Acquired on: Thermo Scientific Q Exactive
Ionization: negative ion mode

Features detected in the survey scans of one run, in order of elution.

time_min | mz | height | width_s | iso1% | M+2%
1.06 | 142.925 | 1.2e5 | 5 | - | -
1.06 | 114.934 | 9.6e4 | 9 | - | -
1.06 | 115.080 | 3.1e4 | 4 | - | -
1.06 | 84.009 | 2.9e4 | 2 | - | -
1.07 | 161.936 | 1.4e5 | 5 | - | -
1.07 | 158.941 | 6.4e4 | 4 | - | -
1.07 | 120.035 | 3.9e4 | 3 | - | -
1.08 | 156.945 | 4.1e4 | 2 | - | -
1.08 | 204.942 | 3.9e4 | 4 | - | -
1.08 | 134.895 | 3.6e4 | 3 | - | -
1.08 | 157.994 | 3.5e4 | 4 | - | -
1.09 | 654.302 | 1.5e5 | 7 | 35 | -
1.09 | 143.916 | 1.3e5 | 5 | - | -
1.10 | 626.271 | 1.7e5 | 4 | 29 | -
1.10 | 668.282 | 5.6e4 | 2 | - | -
1.10 | 118.927 | 5.0e4 | 4 | - | -
1.11 | 672.149 | 2.5e5 | 2 | - | -
1.11 | 820.186 | 9.1e4 | 2 | - | -
1.12 | 598.130 | 2.0e5 | 3 | - | -
1.12 | 746.168 | 1.5e5 | 3 | - | -
1.12 | 464.303 | 1.1e5 | 2 | - | -
1.13 | 655.422 | 2.6e5 | 7 | - | -
1.13 | 241.063 | 2.5e5 | 7 | - | -
1.13 | 484.305 | 2.3e5 | 5 | - | -
1.13 | 441.303 | 1.9e5 | 6 | - | -
1.13 | 865.501 | 1.5e5 | 5 | 46 | -
1.13 | 479.338 | 1.1e5 | 7 | - | -
1.13 | 321.156 | 8.5e4 | 5 | - | -
1.13 | 115.921 | 8.1e4 | 5 | - | -
1.13 | 226.062 | 7.6e4 | 3 | - | -
1.13 | 669.175 | 6.5e4 | 3 | - | -
1.13 | 357.192 | 5.8e4 | 5 | - | -
1.14 | 74.990 | 3.1e5 | 5 | - | -
1.14 | 343.170 | 2.8e5 | 8 | - | -
1.14 | 483.222 | 1.7e5 | 3 | - | -
1.14 | 671.107 | 1.6e5 | 5 | - | -
1.14 | 534.302 | 1.1e5 | 4 | - | -
1.14 | 433.140 | 1.1e5 | 5 | - | -
1.14 | 484.213 | 9.9e4 | 3 | - | -
1.14 | 271.119 | 9.0e4 | 5 | - | -
1.14 | 735.119 | 7.3e4 | 3 | - | -
1.14 | 283.029 | 5.8e4 | 4 | - | -
1.15 | 250.145 | 3.1e5 | 7 | - | -
1.15 | 722.598 | 3.0e5 | 6 | - | -
1.15 | 507.030 | 2.8e5 | 7 | 47 | -
1.15 | 672.137 | 2.6e5 | 3 | - | -
1.15 | 507.085 | 2.3e5 | 5 | - | -
1.15 | 607.095 | 2.3e5 | 5 | - | -
1.15 | 581.049 | 2.1e5 | 5 | - | -
1.15 | 117.929 | 2.0e5 | 10 | - | -
1.15 | 180.034 | 1.9e5 | 12 | - | -
1.15 | 455.191 | 1.8e5 | 3 | - | -
1.15 | 543.081 | 1.3e5 | 3 | - | -
1.15 | 445.084 | 1.3e5 | 3 | - | -
1.15 | 505.051 | 1.2e5 | 4 | - | -
1.15 | 223.136 | 1.1e5 | 4 | - | -
1.15 | 463.095 | 1.0e5 | 3 | - | -
1.15 | 100.737 | 1.0e5 | 5 | - | -
1.16 | 293.179 | 2.6e5 | 3 | - | -
1.16 | 167.020 | 2.4e5 | 5 | - | -
1.16 | 92.022 | 1.8e5 | 4 | - | -
1.16 | 238.943 | 1.7e5 | 6 | - | -
1.16 | 372.275 | 1.4e5 | 4 | - | -
1.16 | 412.192 | 1.1e5 | 5 | - | -
1.16 | 375.049 | 1.1e5 | 5 | - | -
1.16 | 404.301 | 1.0e5 | 5 | - | -
1.16 | 243.053 | 8.0e4 | 5 | - | -
1.17 | 868.607 | 3.1e5 | 4 | - | -
1.17 | 389.076 | 2.4e5 | 5 | - | -
1.17 | 418.050 | 2.2e5 | 6 | - | -
1.17 | 451.306 | 1.7e5 | 7 | - | -
1.17 | 449.043 | 1.6e5 | 5 | - | -
1.17 | 309.174 | 1.3e5 | 3 | - | -
1.17 | 435.063 | 1.2e5 | 6 | - | -
1.17 | 225.032 | 1.2e5 | 6 | - | -
1.17 | 713.574 | 1.2e5 | 4 | - | -
1.17 | 388.097 | 1.1e5 | 5 | - | -
1.17 | 410.222 | 1.1e5 | 5 | - | -
1.17 | 400.306 | 1.0e5 | 5 | - | -
1.17 | 766.539 | 8.2e4 | 3 | - | -
1.18 | 413.272 | 3.2e5 | 7 | - | -
1.18 | 357.015 | 2.9e5 | 7 | - | -
1.18 | 466.302 | 2.7e5 | 5 | - | -
1.18 | 239.178 | 2.1e5 | 8 | - | -
1.18 | 467.243 | 1.8e5 | 6 | - | -
1.18 | 434.065 | 1.7e5 | 6 | - | -
1.18 | 361.045 | 1.7e5 | 5 | - | -
1.18 | 226.025 | 1.6e5 | 6 | - | -
1.18 | 205.160 | 1.6e5 | 7 | - | -
1.18 | 455.319 | 1.6e5 | 6 | - | -
1.18 | 376.271 | 1.4e5 | 5 | - | -
1.18 | 653.301 | 1.3e5 | 3 | - | -
1.18 | 352.213 | 1.1e5 | 6 | - | -
1.18 | 510.988 | 8.4e4 | 3 | - | -
1.19 | 315.082 | 2.5e5 | 7 | - | -
1.19 | 443.248 | 2.3e5 | 8 | - | -
1.19 | 461.312 | 1.5e5 | 4 | - | -
1.19 | 762.507 | 1.5e5 | 2 | - | -
1.19 | 395.244 | 1.4e5 | 7 | - | -
1.19 | 685.542 | 1.4e5 | 5 | - | -
1.19 | 698.573 | 1.4e5 | 4 | - | -
1.19 | 413.291 | 1.4e5 | 3 | - | -
1.19 | 367.358 | 1.3e5 | 3 | - | -
1.19 | 344.174 | 1.1e5 | 5 | - | -
1.19 | 511.043 | 1.0e5 | 3 | - | -
1.19 | 91.957 | 9.5e4 | 5 | - | -
1.20 | 433.011 | 3.2e5 | 6 | - | -
1.20 | 405.286 | 2.8e5 | 5 | - | -
1.20 | 432.221 | 2.5e5 | 3 | - | -
1.20 | 375.025 | 2.4e5 | 7 | - | -
1.20 | 360.047 | 2.2e5 | 6 | - | -
1.20 | 431.032 | 2.0e5 | 7 | - | -
1.20 | 838.560 | 1.5e5 | 2 | - | -
1.20 | 339.327 | 1.4e5 | 3 | - | -
1.20 | 494.333 | 1.3e5 | 4 | - | -
1.20 | 227.004 | 1.2e5 | 3 | - | -
1.20 | 426.291 | 1.1e5 | 4 | - | -
1.20 | 451.022 | 9.8e4 | 4 | - | -
1.21 | 315.058 | 3.3e5 | 5 | - | -
1.21 | 321.174 | 2.9e5 | 3 | - | -
1.21 | 242.056 | 2.8e5 | 9 | - | -
1.21 | 74.991 | 2.6e5 | 3 | - | -
1.21 | 415.288 | 1.9e5 | 7 | - | -
1.21 | 443.318 | 1.7e5 | 7 | - | -
1.21 | 738.508 | 1.6e5 | 3 | - | -
1.21 | 242.060 | 1.6e5 | 7 | - | -
1.21 | 282.995 | 1.3e5 | 7 | - | -
1.21 | 243.070 | 1.3e5 | 3 | - | -
1.21 | 305.049 | 1.2e5 | 7 | - | -
1.22 | 611.526 | 2.8e5 | 2 | - | -
1.22 | 343.286 | 2.3e5 | 3 | - | -
1.22 | 358.994 | 2.1e5 | 6 | - | -
1.22 | 309.280 | 1.7e5 | 2 | - | -
1.22 | 249.150 | 1.6e5 | 6 | - | -
1.22 | 394.259 | 1.3e5 | 2 | - | -
1.22 | 339.290 | 2.9e5 | 3 | - | -
1.22 | 356.190 | 2.0e5 | 3 | - | -
1.22 | 363.202 | 1.8e5 | 9 | - | -
1.22 | 237.150 | 1.0e5 | 3 | - | -
1.23 | 330.175 | 3.1e5 | 3 | - | -
1.23 | 291.164 | 3.1e5 | 3 | - | -
1.23 | 315.254 | 2.6e5 | 5 | - | -
1.23 | 451.214 | 2.5e5 | 9 | - | -
1.23 | 241.217 | 2.3e5 | 3 | - | -
1.23 | 320.169 | 2.2e5 | 3 | - | -
1.23 | 578.346 | 2.2e5 | 2 | - | -
1.23 | 305.161 | 2.1e5 | 10 | - | -
1.23 | 304.159 | 2.0e5 | 2 | - | -
1.23 | 480.309 | 2.0e5 | 2 | - | -
1.23 | 236.096 | 1.6e5 | 9 | - | -
1.23 | 207.139 | 1.4e5 | 11 | - | -
1.23 | 537.488 | 1.4e5 | 2 | - | -
1.23 | 277.145 | 1.3e5 | 3 | - | -
1.23 | 419.229 | 1.2e5 | 4 | - | -
1.23 | 341.270 | 1.2e5 | 2 | - | -
1.23 | 360.200 | 1.2e5 | 2 | - | -
1.23 | 313.275 | 1.1e5 | 3 | - | -
1.24 | 333.156 | 3.2e5 | 10 | - | -
1.24 | 317.161 | 3.2e5 | 9 | - | -
1.24 | 236.105 | 2.7e5 | 5 | - | -
1.24 | 269.139 | 2.6e5 | 12 | - | -
1.24 | 235.170 | 2.5e5 | 3 | - | -
1.24 | 221.155 | 2.5e5 | 10 | - | -
1.24 | 272.169 | 2.4e5 | 3 | - | -
1.24 | 265.075 | 2.4e5 | 11 | - | -
1.24 | 315.145 | 2.3e5 | 9 | - | -
1.24 | 295.228 | 2.2e5 | 3 | - | -
1.24 | 347.171 | 2.2e5 | 9 | - | -
1.24 | 311.223 | 2.1e5 | 3 | - | -
1.24 | 99.045 | 2.0e5 | 14 | - | -
1.24 | 391.198 | 1.9e5 | 7 | - | -
1.24 | 253.145 | 1.9e5 | 11 | - | -
1.24 | 375.203 | 1.8e5 | 8 | - | -
1.24 | 257.176 | 1.8e5 | 4 | - | -
1.24 | 286.185 | 1.8e5 | 3 | - | -
1.24 | 226.007 | 1.7e5 | 14 | - | -
1.24 | 327.254 | 1.7e5 | 3 | - | -
1.24 | 285.207 | 1.7e5 | 6 | - | -
1.24 | 405.213 | 1.6e5 | 7 | - | -
1.24 | 389.219 | 1.4e5 | 9 | - | -
1.24 | 280.138 | 1.3e5 | 2 | - | -
1.24 | 285.171 | 1.3e5 | 8 | - | -
1.24 | 227.165 | 1.3e5 | 6 | - | -
1.24 | 287.114 | 1.3e5 | 8 | - | -
1.24 | 373.187 | 1.2e5 | 10 | - | -
1.24 | 327.218 | 1.2e5 | 3 | - | -
1.24 | 365.182 | 1.2e5 | 7 | - | -
1.24 | 345.192 | 1.1e5 | 5 | - | -
1.24 | 256.996 | 1.0e5 | 7 | - | -
1.25 | 275.150 | 3.1e5 | 9 | - | -
1.25 | 309.171 | 2.8e5 | 4 | - | -
1.25 | 239.129 | 2.7e5 | 6 | - | -
1.25 | 255.197 | 2.7e5 | 5 | - | -
1.25 | 331.176 | 2.6e5 | 9 | - | -
1.25 | 315.181 | 2.2e5 | 9 | - | -
1.25 | 195.139 | 2.1e5 | 5 | - | -
1.25 | 246.981 | 2.0e5 | 7 | - | -
1.25 | 241.108 | 1.8e5 | 13 | - | -
1.25 | 231.124 | 1.6e5 | 13 | - | -
1.25 | 229.144 | 1.5e5 | 11 | - | -
1.25 | 285.134 | 1.5e5 | 5 | - | -
1.25 | 329.161 | 1.5e5 | 7 | - | -
1.25 | 243.160 | 1.4e5 | 8 | - | -
1.25 | 287.150 | 1.4e5 | 11 | - | -
1.25 | 215.129 | 1.4e5 | 14 | - | -
1.25 | 351.166 | 1.4e5 | 7 | - | -
1.25 | 257.103 | 1.3e5 | 12 | - | -
1.25 | 271.192 | 1.3e5 | 3 | - | -
1.25 | 307.140 | 1.3e5 | 11 | - | -
1.25 | 407.229 | 1.1e5 | 8 | - | -
1.25 | 373.223 | 1.1e5 | 5 | - | -
1.25 | 359.171 | 1.0e5 | 6 | - | -
1.25 | 301.129 | 9.9e4 | 14 | - | -
1.25 | 157.872 | 9.1e4 | 6 | - | -
1.25 | 209.155 | 8.0e4 | 9 | - | -
1.26 | 257.139 | 3.1e5 | 7 | - | -
1.26 | 349.187 | 2.9e5 | 7 | - | -
1.26 | 202.026 | 2.8e5 | 15 | - | -
1.26 | 275.114 | 2.7e5 | 9 | - | -
1.26 | 335.171 | 2.7e5 | 9 | - | -
1.26 | 303.145 | 2.2e5 | 9 | - | -
1.26 | 164.035 | 1.9e5 | 11 | - | -
1.26 | 271.119 | 1.8e5 | 8 | - | -
1.26 | 220.996 | 1.8e5 | 13 | - | -
1.26 | 235.974 | 1.7e5 | 11 | - | -
1.26 | 299.150 | 1.6e5 | 10 | - | -
1.26 | 224.024 | 1.3e5 | 9 | - | -
1.26 | 345.155 | 1.3e5 | 8 | - | -
1.26 | 393.213 | 1.2e5 | 7 | - | -
1.26 | 449.239 | 9.1e4 | 3 | - | -
1.27 | 406.167 | 2.0e5 | 6 | - | -
1.27 | 241.145 | 1.6e5 | 10 | - | -
1.27 | 139.020 | 1.2e5 | 12 | - | -
1.27 | 219.124 | 1.1e5 | 9 | - | -
1.27 | 331.140 | 1.0e5 | 6 | - | -
1.27 | 181.009 | 1.0e5 | 7 | - | -
1.27 | 249.134 | 9.4e4 | 9 | - | -
1.27 | 271.155 | 8.1e4 | 9 | - | -
1.28 | 202.029 | 1.4e5 | 15 | - | -
1.28 | 255.124 | 1.1e5 | 10 | - | -
1.28 | 161.936 | 1.0e5 | 6 | - | -
1.28 | 199.061 | 8.4e4 | 8 | - | -
1.28 | 202.072 | 7.9e4 | 10 | - | -
1.29 | 143.991 | 2.5e5 | 9 | - | -
1.29 | 236.971 | 2.5e5 | 13 | - | -
1.29 | 145.087 | 2.4e5 | 14 | - | -
1.29 | 180.923 | 2.2e5 | 6 | - | -
1.29 | 130.051 | 1.6e5 | 14 | - | -
1.29 | 103.957 | 1.2e5 | 5 | - | -
1.29 | 162.020 | 1.2e5 | 13 | - | -
1.29 | 245.139 | 1.2e5 | 9 | - | -
1.29 | 227.092 | 1.0e5 | 7 | - | -
1.29 | 216.096 | 9.6e4 | 7 | - | -
1.29 | 203.056 | 8.2e4 | 13 | - | -
1.29 | 154.087 | 7.7e4 | 8 | - | -
1.29 | 185.045 | 7.5e4 | 5 | - | -
1.30 | 157.051 | 3.2e5 | 11 | - | -
1.30 | 159.939 | 3.0e5 | 9 | - | -
1.30 | 314.946 | 3.0e5 | 11 | - | -
1.30 | 191.092 | 2.6e5 | 9 | - | -
1.30 | 178.815 | 2.6e5 | 5 | - | -
1.30 | 187.061 | 2.6e5 | 10 | - | -
1.30 | 229.108 | 2.2e5 | 10 | - | -
1.30 | 127.997 | 2.1e5 | 13 | - | -
1.30 | 171.958 | 1.9e5 | 5 | - | -
1.30 | 149.945 | 1.9e5 | 6 | - | -
1.30 | 381.009 | 1.7e5 | 7 | - | -
1.30 | 247.119 | 1.6e5 | 14 | - | -
1.30 | 128.045 | 1.6e5 | 14 | - | -
1.30 | 263.012 | 1.5e5 | 7 | - | -
1.30 | 148.906 | 1.5e5 | 6 | - | -
1.30 | 227.129 | 1.5e5 | 11 | - | -
1.30 | 115.004 | 1.4e5 | 14 | - | -
1.30 | 387.026 | 1.4e5 | 7 | - | -
1.30 | 173.118 | 1.4e5 | 15 | - | -
1.30 | 157.872 | 1.3e5 | 6 | - | -
1.30 | 110.025 | 1.3e5 | 14 | - | -
1.30 | 90.028 | 1.3e5 | 12 | - | -
1.30 | 328.984 | 1.3e5 | 6 | - | -
1.30 | 484.213 | 1.3e5 | 6 | - | -
1.30 | 72.993 | 1.2e5 | 15 | - | -
1.30 | 146.046 | 1.2e5 | 10 | - | -
1.30 | 146.025 | 1.2e5 | 15 | - | -
1.30 | 161.045 | 1.2e5 | 21 | - | -
1.30 | 163.040 | 1.1e5 | 10 | - | -
1.30 | 197.082 | 1.0e5 | 11 | - | -
1.30 | 112.015 | 9.9e4 | 16 | - | -
1.30 | 77.015 | 9.9e4 | 14 | - | -
1.30 | 440.223 | 9.5e4 | 5 | - | -
1.30 | 133.992 | 9.3e4 | 3 | - | -
1.30 | 76.012 | 8.6e4 | 14 | - | -
1.30 | 169.017 | 6.8e4 | 27 | - | -
1.31 | 456.182 | 2.5e5 | 6 | - | -
1.31 | 133.051 | 2.1e5 | 8 | - | -
1.31 | 412.192 | 2.0e5 | 6 | - | -
1.31 | 283.029 | 2.0e5 | 11 | - | -
1.31 | 158.082 | 1.9e5 | 11 | - | -
1.31 | 176.817 | 1.7e5 | 4 | - | -
1.31 | 169.850 | 1.7e5 | 4 | - | -
1.31 | 110.976 | 1.6e5 | 7 | - | -
1.31 | 345.015 | 1.5e5 | 7 | - | -
1.31 | 116.044 | 1.4e5 | 30 | - | -
1.31 | 261.134 | 1.3e5 | 10 | - | -
1.31 | 167.851 | 1.3e5 | 3 | - | -
1.31 | 169.051 | 1.2e5 | 9 | - | -
1.31 | 246.008 | 1.1e5 | 10 | - | -
1.31 | 156.001 | 1.1e5 | 9 | - | -
1.31 | 239.033 | 1.0e5 | 6 | - | -
1.31 | 166.014 | 1.0e5 | 12 | - | -
1.31 | 94.030 | 9.6e4 | 21 | - | -
1.31 | 263.113 | 8.8e4 | 11 | - | -
1.31 | 153.031 | 8.6e4 | 12 | - | -
1.31 | 136.991 | 8.4e4 | 12 | - | -
1.31 | 127.015 | 7.9e4 | 9 | - | -
1.31 | 232.975 | 7.7e4 | 12 | - | -
1.31 | 100.926 | 7.6e4 | 6 | - | -
1.31 | 244.127 | 7.5e4 | 3 | - | -
1.31 | 146.082 | 7.4e4 | 4 | - | -
1.31 | 128.933 | 7.2e4 | 7 | - | -
1.32 | 219.087 | 3.0e5 | 10 | - | -
1.32 | 189.077 | 2.2e5 | 12 | - | -
1.32 | 235.119 | 1.5e5 | 9 | - | -
1.32 | 153.017 | 1.5e5 | 11 | - | -
1.32 | 454.188 | 1.4e5 | 7 | - | -
1.32 | 126.936 | 1.1e5 | 11 | - | -
1.32 | 111.009 | 9.7e4 | 13 | - | -
1.32 | 130.061 | 8.9e4 | 17 | - | -
1.32 | 153.056 | 7.8e4 | 12 | - | -
1.32 | 286.974 | 7.6e4 | 2 | - | -
1.32 | 108.022 | 7.0e4 | 14 | - | -
1.32 | 197.118 | 6.9e4 | 6 | - | -
1.32 | 313.119 | 6.0e4 | 6 | - | -
1.33 | 114.936 | 2.7e5 | 11 | - | -
1.33 | 159.030 | 1.5e5 | 8 | - | -
1.33 | 135.971 | 1.2e5 | 14 | - | -
1.33 | 186.077 | 8.7e4 | 11 | - | -
1.34 | 98.949 | 2.9e5 | 10 | - | -
1.34 | 115.921 | 2.7e5 | 10 | - | -
1.34 | 249.027 | 2.0e5 | 7 | - | -
1.34 | 143.035 | 1.5e5 | 13 | - | -
1.34 | 172.098 | 1.4e5 | 10 | - | -
1.34 | 131.035 | 1.3e5 | 23 | - | -
1.34 | 116.935 | 1.3e5 | 8 | - | -
1.34 | 153.982 | 1.1e5 | 6 | - | -
1.34 | 100.946 | 1.1e5 | 7 | - | -
1.34 | 118.030 | 8.9e4 | 14 | - | -
1.34 | 275.046 | 8.8e4 | 6 | - | -
1.34 | 172.061 | 6.3e4 | 5 | - | -
1.35 | 147.066 | 2.9e5 | 11 | - | -
1.35 | 104.021 | 2.4e5 | 11 | - | -
1.35 | 283.080 | 2.2e5 | 15 | - | -
1.35 | 202.091 | 2.2e5 | 10 | - | -
1.35 | 200.986 | 1.7e5 | 14 | - | -
1.35 | 183.066 | 1.5e5 | 11 | - | -
1.35 | 94.972 | 1.4e5 | 11 | - | -
1.35 | 92.034 | 1.4e5 | 21 | - | -
1.35 | 130.944 | 1.3e5 | 10 | - | -
1.35 | 178.051 | 1.2e5 | 10 | - | -
1.35 | 83.049 | 1.1e5 | 19 | - | -
1.35 | 168.067 | 9.2e4 | 25 | - | -
1.35 | 139.015 | 6.4e4 | 6 | - | -
1.35 | 156.998 | 5.2e4 | 5 | - | -
1.37 | 172.040 | 1.6e5 | 11 | - | -
1.38 | 119.947 | 2.5e5 | 12 | - | -
1.38 | 216.033 | 7.8e4 | 12 | - | -
1.38 | 141.030 | 7.0e4 | 13 | - | -
1.38 | 116.907 | 6.8e4 | 7 | - | -
1.38 | 867.594 | 6.7e4 | 16 | - | -
1.38 | 412.219 | 5.6e4 | 3 | - | -
1.39 | 353.014 | 1.6e5 | 5 | - | -
1.39 | 138.860 | 1.5e5 | 10 | - | -
1.39 | 409.253 | 1.1e5 | 5 | - | -
1.39 | 355.011 | 9.0e4 | 5 | - | -
1.39 | 280.992 | 7.7e4 | 4 | - | -
1.39 | 351.034 | 7.3e4 | 3 | - | -
1.39 | 738.507 | 6.2e4 | 15 | - | -
1.39 | 181.014 | 4.4e4 | 3 | - | -
1.40 | 189.861 | 2.4e5 | 5 | - | -
1.40 | 410.222 | 1.5e5 | 5 | - | -
1.40 | 277.015 | 1.4e5 | 5 | - | -
1.40 | 268.801 | 1.0e5 | 5 | - | -
1.40 | 182.010 | 9.0e4 | 11 | - | -
1.40 | 427.032 | 8.9e4 | 4 | - | -
1.40 | 139.023 | 8.2e4 | 19 | - | -
1.40 | 88.040 | 5.9e4 | 16 | - | -
1.40 | 86.025 | 5.1e4 | 14 | - | -
1.41 | 203.799 | 2.3e5 | 6 | - | -
1.41 | 427.169 | 2.0e5 | 7 | - | -
1.41 | 278.995 | 1.6e5 | 7 | - | -
1.41 | 175.840 | 1.5e5 | 4 | - | -
1.41 | 869.610 | 8.7e4 | 20 | - | -
1.41 | 136.017 | 8.4e4 | 52 | - | -
1.41 | 239.013 | 5.7e4 | 9 | - | -
1.42 | 173.843 | 1.5e5 | 5 | - | -
1.42 | 182.930 | 1.1e5 | 5 | - | -
1.42 | 319.140 | 9.1e4 | 13 | - | -
1.42 | 626.270 | 8.8e4 | 7 | - | -
1.42 | 365.118 | 8.3e4 | 11 | - | -
1.42 | 449.173 | 7.1e4 | 6 | - | -
1.42 | 118.904 | 7.0e4 | 7 | - | -
